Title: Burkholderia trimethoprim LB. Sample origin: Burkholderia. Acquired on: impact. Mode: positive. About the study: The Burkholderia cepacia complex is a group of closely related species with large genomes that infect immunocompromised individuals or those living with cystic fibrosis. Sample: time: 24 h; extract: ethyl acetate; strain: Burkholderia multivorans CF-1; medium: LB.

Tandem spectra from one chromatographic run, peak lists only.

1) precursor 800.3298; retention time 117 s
261.1241 ... 2, 280.0976 ... 100, 281.1001 ... 8, 283.1063 ... 7, 345.0769 ... 12, 363.0840 ... 4, 410.1565 ... 8, 410.6559 ... 2, 540.2139 ... 20, 540.7161 ... 14, 541.2145 ... 7, 605.1923 ... 5, 670.2656 ... 3

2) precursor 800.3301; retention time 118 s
261.1225 ... 2, 280.0976 ... 100, 281.0989 ... 7, 283.1058 ... 6, 345.0771 ... 4, 363.0876 ... 2, 410.1544 ... 10, 410.6570 ... 3, 540.2114 ... 17, 540.7140 ... 15, 541.2153 ... 6

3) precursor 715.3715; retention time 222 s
84.9597 ... 6, 249.0909 ... 6, 267.1021 ... 5, 285.1113 ... 3, 295.0959 ... 100, 296.0993 ... 14, 313.1065 ... 83, 314.1090 ... 11, 331.1168 ... 42, 332.1212 ... 6, 505.2314 ... 58, 506.2347 ... 17, 507.2359 ... 3, 523.2420 ... 22, 524.2448 ... 6

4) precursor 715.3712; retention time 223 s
84.9598 ... 5, 249.0907 ... 6, 267.1017 ... 6, 285.1120 ... 4, 295.0963 ... 100, 296.0982 ... 13, 313.1063 ... 93, 314.1096 ... 14, 331.1174 ... 44, 332.1200 ... 6, 505.2316 ... 59, 506.2345 ... 16, 523.2435 ... 24, 524.2462 ... 6

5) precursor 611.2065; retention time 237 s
139.0391 ... 3, 245.1274 ... 6, 264.1012 ... 20, 278.0335 ... 7, 296.0452 ... 100, 297.0476 ... 10, 298.0419 ... 40, 306.0302 ... 10, 308.0257 ... 4, 349.0716 ... 5, 350.0563 ... 11, 351.0629 ... 4, 367.0825 ... 99, 368.0863 ... 17, 369.0789 ... 49

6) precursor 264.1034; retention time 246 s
91.0548 ... 18, 120.0810 ... 20, 151.0481 ... 19, 219.0919 ... 38, 264.1062 ... 100

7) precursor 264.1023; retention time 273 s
91.0546 ... 18, 120.0804 ... 27, 129.0530 ... 18, 160.0520 ... 22, 169.0569 ... 20, 262.1001 ... 51, 264.1023 ... 100

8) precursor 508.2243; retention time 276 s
264.1023 ... 31, 267.1104 ... 100, 268.1142 ... 4, 386.1626 ... 3

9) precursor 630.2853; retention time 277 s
245.1296 ... 2, 264.1022 ... 100, 265.1043 ... 7, 266.0991 ... 3, 386.1622 ... 27, 386.6635 ... 12, 387.0487 ... 3, 387.1651 ... 4, 508.2209 ... 3

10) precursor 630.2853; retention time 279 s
245.1282 ... 3, 264.1022 ... 100, 265.1039 ... 5, 386.1629 ... 21, 386.6640 ... 11, 387.0480 ... 3, 387.1647 ... 3, 508.2221 ... 2

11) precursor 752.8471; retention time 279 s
264.1021 ... 100, 265.1038 ... 6, 266.0997 ... 2, 386.1613 ... 14, 386.6639 ... 6, 508.2220 ... 14, 508.7238 ... 9, 509.2240 ... 3

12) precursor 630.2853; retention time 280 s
245.1282 ... 3, 264.1026 ... 100, 265.1060 ... 8, 266.0974 ... 2, 267.1103 ... 3, 386.1629 ... 22, 386.6639 ... 11, 387.0476 ... 7, 387.1682 ... 2, 389.0497 ... 2

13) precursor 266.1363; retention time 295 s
134.0462 ... 27, 152.0577 ... 3, 165.0232 ... 11, 182.0494 ... 92, 183.0514 ... 7, 248.0944 ... 7, 266.1356 ... 100

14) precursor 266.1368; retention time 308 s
167.0607 ... 7, 206.0843 ... 16, 219.0912 ... 5, 247.0869 ... 9, 266.1361 ... 100

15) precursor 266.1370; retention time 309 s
167.0600 ... 3, 206.0834 ... 19, 247.0863 ... 5, 266.1361 ... 100

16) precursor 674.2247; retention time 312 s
266.1369 ... 100, 267.0732 ... 4, 267.1404 ... 13, 359.1216 ... 8, 431.0757 ... 30, 432.0785 ... 6, 433.0718 ... 19

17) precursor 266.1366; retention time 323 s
166.0478 ... 1, 167.0610 ... 4, 168.0639 ... 1, 185.0700 ... 1, 206.0838 ... 20, 207.0894 ... 7, 208.0965 ... 1, 219.0941 ... 5, 220.0956 ... 1, 235.0881 ... 2, 247.0872 ... 8, 248.0897 ... 2, 266.1361 ... 100

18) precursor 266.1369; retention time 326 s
167.0612 ... 3, 206.0838 ... 9, 207.0907 ... 5, 266.1361 ... 100

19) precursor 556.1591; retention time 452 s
223.0531 ... 3, 303.1118 ... 6, 510.1711 ... 4, 556.1572 ... 100

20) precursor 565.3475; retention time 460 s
294.1679 ... 100, 295.1710 ... 14, 334.0924 ... 3

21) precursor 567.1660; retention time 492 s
158.1195 ... 20, 176.1280 ... 23, 210.0949 ... 15, 277.1207 ... 27, 460.1587 ... 22, 524.1829 ... 29, 526.1158 ... 24, 548.1931 ... 36, 549.1916 ... 29, 567.1635 ... 100

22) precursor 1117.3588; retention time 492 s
570.1735 ... 100, 571.1769 ... 27, 572.1723 ... 13, 573.1732 ... 2, 1117.3583 ... 5

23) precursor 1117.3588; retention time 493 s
570.1749 ... 100, 571.1777 ... 24, 572.1728 ... 15, 573.1764 ... 2, 1117.3547 ... 6

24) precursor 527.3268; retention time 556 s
256.1700 ... 100, 257.1732 ... 16, 272.1648 ... 60, 273.1685 ... 9

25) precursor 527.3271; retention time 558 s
256.1690 ... 100, 257.1725 ... 17, 272.1639 ... 59, 273.1678 ... 10

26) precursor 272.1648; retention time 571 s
130.0663 ... 5, 144.0809 ... 6, 172.0762 ... 12, 173.0831 ... 14, 184.0762 ... 8, 198.0918 ... 9, 212.1082 ... 7, 272.1650 ... 100

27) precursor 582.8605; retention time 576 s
376.2609 ... 2, 395.2322 ... 100, 395.7346 ... 45, 396.2346 ... 13, 404.2387 ... 46, 404.7404 ... 26, 405.2418 ... 6, 582.8576 ... 60

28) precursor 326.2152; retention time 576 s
180.0477 ... 4, 181.0555 ... 5, 194.0630 ... 22, 195.0708 ... 26, 196.0756 ... 8, 208.0786 ... 4, 212.0740 ... 5, 213.0823 ... 14, 220.0764 ... 2, 306.1887 ... 8, 307.1927 ... 4, 308.2031 ... 42, 309.2072 ... 10, 324.1993 ... 53, 326.2143 ... 100

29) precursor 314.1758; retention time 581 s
120.0436 ... 6, 130.0670 ... 3, 146.0596 ... 3, 173.0831 ... 7, 184.0755 ... 36, 185.0818 ... 7, 186.0910 ... 18, 202.0860 ... 52, 203.0896 ... 6, 212.0696 ... 29, 212.1055 ... 3, 213.0743 ... 6, 214.0849 ... 8, 314.1748 ... 100

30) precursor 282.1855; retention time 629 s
83.0857 ... 5, 172.0764 ... 6, 173.0834 ... 27, 184.0739 ... 8, 197.0833 ... 14, 198.0899 ... 10, 210.0906 ... 8, 224.1076 ... 10, 238.2530 ... 21, 282.1854 ... 100

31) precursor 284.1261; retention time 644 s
141.1629 ... 2, 158.0597 ... 3, 159.0681 ... 8, 160.0380 ... 3, 172.0759 ... 4, 173.0833 ... 9, 183.0672 ... 3, 184.0756 ... 24, 185.0799 ... 7, 186.0912 ... 3, 196.0766 ... 6, 197.0831 ... 5, 198.0917 ... 11, 199.0962 ... 5, 210.0895 ... 2, 282.1856 ... 52, 284.1262 ... 100

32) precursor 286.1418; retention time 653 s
86.0964 ... 6, 159.0679 ... 10, 160.0378 ... 5, 173.0828 ... 32, 184.0756 ... 34, 185.0794 ... 8, 198.0915 ... 11, 199.0997 ... 10, 284.2006 ... 100, 286.1409 ... 91

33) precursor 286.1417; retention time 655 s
86.0969 ... 3, 132.1021 ... 7, 159.0682 ... 30, 160.0364 ... 3, 160.0730 ... 6, 172.0760 ... 9, 173.0833 ... 11, 174.0885 ... 3, 184.0754 ... 23, 185.0803 ... 5, 198.0916 ... 8, 199.1000 ... 7, 200.1073 ... 4, 284.2012 ... 100, 286.1413 ... 58

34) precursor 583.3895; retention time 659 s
284.2017 ... 100, 285.2045 ... 26, 286.2078 ... 2, 300.1963 ... 71, 301.1996 ... 15

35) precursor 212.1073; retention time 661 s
130.0663 ... 3, 154.0659 ... 9, 173.0846 ... 6, 183.0682 ... 5, 184.0768 ... 15, 196.0765 ... 24, 197.0843 ... 49, 198.0894 ... 17, 210.0914 ... 14, 212.1075 ... 100

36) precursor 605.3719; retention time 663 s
306.1834 ... 100, 307.1867 ... 17, 322.1790 ... 82, 323.1815 ... 16, 324.1921 ... 8, 340.1888 ... 4

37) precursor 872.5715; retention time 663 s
306.1836 ... 100, 307.1867 ... 19, 324.1943 ... 5, 589.3775 ... 18, 590.3806 ... 7

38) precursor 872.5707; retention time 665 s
306.1837 ... 100, 307.1869 ... 19, 324.1946 ... 5, 589.3773 ... 19, 590.3801 ... 7

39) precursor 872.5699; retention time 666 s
306.1836 ... 100, 307.1870 ... 19, 324.1945 ... 4, 589.3766 ... 18, 590.3793 ... 7

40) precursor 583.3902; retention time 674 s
284.2011 ... 100, 285.2038 ... 18, 300.1966 ... 61, 301.1994 ... 12

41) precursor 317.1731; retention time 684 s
103.0538 ... 5, 120.0804 ... 64, 166.0864 ... 50, 317.1721 ... 100

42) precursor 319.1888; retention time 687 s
120.0810 ... 42, 166.0862 ... 30, 317.1711 ... 13, 319.1875 ... 100

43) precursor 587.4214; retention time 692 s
284.1994 ... 3, 286.2167 ... 100, 287.2198 ... 20, 300.1960 ... 2, 302.2114 ... 59, 303.2150 ... 11

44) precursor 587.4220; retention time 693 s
284.2023 ... 5, 286.2165 ... 100, 287.2204 ... 21, 288.2250 ... 3, 300.1974 ... 3, 302.2112 ... 60, 303.2152 ... 9

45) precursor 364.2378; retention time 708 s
95.0851 ... 6, 112.9908 ... 12, 131.0016 ... 100, 149.0125 ... 26, 165.0204 ... 8, 305.1756 ... 24, 364.2372 ... 82

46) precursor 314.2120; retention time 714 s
130.0659 ... 13, 144.0803 ... 5, 158.0603 ... 7, 159.0683 ... 5, 172.0751 ... 10, 173.0833 ... 14, 176.0702 ... 6, 184.0764 ... 7, 198.0911 ... 9, 202.0857 ... 5, 314.2115 ... 100

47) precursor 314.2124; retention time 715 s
130.0660 ... 8, 144.0812 ... 8, 158.0594 ... 5, 172.0763 ... 9, 173.0819 ... 20, 176.0714 ... 5, 184.0751 ... 7, 198.0908 ... 11, 314.2119 ... 100

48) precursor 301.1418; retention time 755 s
130.0653 ... 1, 144.0815 ... 1, 160.0765 ... 1, 172.0761 ... 2, 173.0840 ... 4, 174.0883 ... 1, 184.0765 ... 1, 186.0915 ... 2, 189.0795 ... 5, 198.0906 ... 3, 200.0699 ... 1, 260.2009 ... 1, 301.1413 ... 100

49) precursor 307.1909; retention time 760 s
113.0588 ... 5, 125.0588 ... 4, 141.0538 ... 5, 167.0341 ... 100, 167.1430 ... 4, 168.0374 ... 7, 173.0845 ... 17, 185.0450 ... 38, 186.0490 ... 4, 186.0912 ... 6, 197.0821 ... 5, 198.0909 ... 4, 251.1654 ... 12, 279.1956 ... 9, 289.1797 ... 7, 307.1907 ... 93

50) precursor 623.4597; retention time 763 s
312.2322 ... 100, 313.2356 ... 20, 314.2397 ... 4, 540.0047 ... 3

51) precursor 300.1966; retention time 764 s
144.0804 ... 6, 172.0753 ... 11, 173.0830 ... 16, 174.0903 ... 8, 176.0722 ... 5, 184.0745 ... 7, 198.0912 ... 10, 212.1082 ... 7, 298.2166 ... 9, 300.1960 ... 100

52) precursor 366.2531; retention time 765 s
131.0020 ... 100, 149.0130 ... 18, 329.2324 ... 25, 366.2526 ... 60

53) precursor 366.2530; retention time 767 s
93.0555 ... 10, 131.0015 ... 100, 149.0125 ... 20, 245.0713 ... 8, 255.1260 ... 12, 329.2350 ... 33, 329.7354 ... 10, 366.2519 ... 65

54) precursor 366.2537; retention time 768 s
131.0019 ... 100, 149.0117 ... 21, 329.2345 ... 21, 366.2517 ... 66

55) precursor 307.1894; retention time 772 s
111.0076 ... 2, 141.0547 ... 3, 167.0340 ... 35, 168.0360 ... 2, 181.0860 ... 2, 185.0448 ... 13, 251.1631 ... 4, 279.1946 ... 4, 289.1805 ... 3, 307.1884 ... 100

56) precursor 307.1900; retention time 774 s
125.0589 ... 2, 141.0536 ... 5, 167.0333 ... 61, 167.1429 ... 3, 168.0367 ... 5, 185.0443 ... 22, 251.1616 ... 5, 279.1939 ... 8, 289.1760 ... 4, 307.1883 ... 100

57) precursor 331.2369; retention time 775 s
97.1002 ... 5, 121.0760 ... 25, 122.0839 ... 15, 149.0710 ... 78, 150.0740 ... 12, 163.0845 ... 4, 164.0938 ... 26, 329.1718 ... 17, 329.2687 ... 19, 331.2351 ... 100

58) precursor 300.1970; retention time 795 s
144.0800 ... 9, 172.0746 ... 8, 173.0829 ... 13, 184.0756 ... 7, 198.0904 ... 10, 212.1072 ... 6, 300.1952 ... 100

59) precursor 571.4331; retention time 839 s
105.0337 ... 5, 163.0785 ... 7, 172.0833 ... 8, 181.0883 ... 6, 190.0921 ... 10, 199.0974 ... 6, 299.1945 ... 13, 308.1994 ... 13, 308.7050 ... 5, 317.2044 ... 8, 325.1456 ... 12, 435.3113 ... 100, 435.8140 ... 57, 436.3146 ... 17, 436.8135 ... 5, 437.3091 ... 6, 453.2354 ... 5, 481.2601 ... 8

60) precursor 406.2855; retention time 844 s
95.0861 ... 11, 131.0018 ... 100, 149.0125 ... 20, 406.2840 ... 45
